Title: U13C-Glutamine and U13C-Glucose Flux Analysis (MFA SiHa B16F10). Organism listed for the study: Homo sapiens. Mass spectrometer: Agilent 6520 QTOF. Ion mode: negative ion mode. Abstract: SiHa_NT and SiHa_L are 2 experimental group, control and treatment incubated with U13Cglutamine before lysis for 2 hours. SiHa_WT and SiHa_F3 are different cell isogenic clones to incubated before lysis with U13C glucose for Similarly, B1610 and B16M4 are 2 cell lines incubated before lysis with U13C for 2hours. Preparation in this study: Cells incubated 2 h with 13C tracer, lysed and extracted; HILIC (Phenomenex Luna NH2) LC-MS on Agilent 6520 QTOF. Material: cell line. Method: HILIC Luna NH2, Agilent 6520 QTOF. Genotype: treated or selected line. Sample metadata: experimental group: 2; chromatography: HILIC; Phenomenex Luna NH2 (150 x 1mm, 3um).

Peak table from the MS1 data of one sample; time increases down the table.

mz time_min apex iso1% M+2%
258.985 11.21 2.2e3 20 -
462.921 11.21 1.2e3 - -
272.115 11.22 1.8e3 - -
270.941 11.22 1.6e3 - -
329.989 11.22 1.1e3 - -
177.984 11.24 2.1e3 - -
380.929 11.24 1.3e3 - -
330.996 11.24 1.0e3 - -
257.048 11.26 2.5e3 - -
880.021 11.26 1.3e3 - -
380.105 11.26 1.3e3 - -
247.034 11.27 3.2e3 - -
386.939 11.27 1.3e3 - -
339.046 11.29 1.4e3 - -
275.107 11.29 1.2e3 - -
582.869 11.29 1.1e3 - -
388.027 11.31 1.9e3 - -
221.053 11.31 1.6e3 - -
402.086 11.31 1.1e3 - -
211.074 11.32 1.5e3 - -
320.083 11.32 1.3e3 - -
224.020 11.32 1.1e3 - -
546.900 11.32 1.0e3 - -
442.135 11.34 1.3e3 - -
582.863 11.34 1.2e3 - -
622.849 11.34 1.0e3 57 -
320.970 11.34 1.0e3 - -
418.911 11.36 2.4e3 - -
238.078 11.36 1.7e3 - -
336.960 11.37 1.9e3 - -
176.928 11.39 1.2e3 - -
257.048 11.41 2.4e3 - -
682.823 11.41 1.3e3 - -
217.101 11.42 2.7e3 - -
418.965 11.42 1.5e3 - -
569.249 11.42 1.3e3 - -
544.915 11.44 2.3e3 - -
434.946 11.44 1.9e3 - -
336.960 11.44 1.8e3 - -
274.125 11.46 2.6e3 26 -
